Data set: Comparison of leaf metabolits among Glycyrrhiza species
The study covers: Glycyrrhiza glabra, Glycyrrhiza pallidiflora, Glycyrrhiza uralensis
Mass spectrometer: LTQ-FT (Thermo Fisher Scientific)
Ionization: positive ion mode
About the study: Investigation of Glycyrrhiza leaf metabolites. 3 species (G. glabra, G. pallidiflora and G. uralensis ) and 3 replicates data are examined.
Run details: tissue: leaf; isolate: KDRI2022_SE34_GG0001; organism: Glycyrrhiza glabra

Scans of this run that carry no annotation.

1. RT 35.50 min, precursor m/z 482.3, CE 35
- large, > 20 %: 438.2; 447.2
- medium, 5–20 %: 464.3; 465.0

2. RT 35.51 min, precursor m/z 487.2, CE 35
- large, > 20 %: 443.3
- medium, 5–20 %: 325.2; 469.2

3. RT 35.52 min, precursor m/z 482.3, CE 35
- large, > 20 %: 438.3
- medium, 5–20 %: 378.2; 437.6; 464.2
- small, ≤ 5 %: 396.4

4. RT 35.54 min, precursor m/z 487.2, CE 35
- large, > 20 %: 443.3
- medium, 5–20 %: 325.2; 469.2

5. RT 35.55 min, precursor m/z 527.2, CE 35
- large, > 20 %: 287.1; 289.1; 483.3
- medium, 5–20 %: 243.1; 245.1; 263.3; 279.3; 441.2
- small, ≤ 5 %: 509.2

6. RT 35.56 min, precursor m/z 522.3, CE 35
- large, > 20 %: 273.2; 274.2; 478.3; 486.1; 490.2; 504.2; 505.3
- medium, 5–20 %: 286.3; 313.2; 316.0; 320.4; 347.3; 386.2; 396.4; 418.2; 448.3; 476.2; 477.2; 479.3; 491.3; 495.1; 508.3

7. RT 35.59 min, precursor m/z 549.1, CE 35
- large, > 20 %: 301.1
- small, ≤ 5 %: 462.9

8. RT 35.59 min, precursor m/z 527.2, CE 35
- large, > 20 %: 287.1; 289.2; 483.3
- medium, 5–20 %: 243.1; 245.1; 263.2; 279.3; 441.4

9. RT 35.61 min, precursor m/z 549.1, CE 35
- large, > 20 %: 301.1
- small, ≤ 5 %: 463.1

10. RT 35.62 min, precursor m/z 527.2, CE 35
- large, > 20 %: 287.0; 289.1; 483.3
- medium, 5–20 %: 243.1; 245.2; 263.2; 279.2; 441.3
- small, ≤ 5 %: 509.3

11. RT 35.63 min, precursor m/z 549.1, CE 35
- large, > 20 %: 301.1
- small, ≤ 5 %: 463.0

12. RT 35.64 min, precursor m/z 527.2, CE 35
- large, > 20 %: 287.1; 289.0; 483.3
- medium, 5–20 %: 243.1; 263.3; 279.2; 441.3; 509.3
- small, ≤ 5 %: 245.1
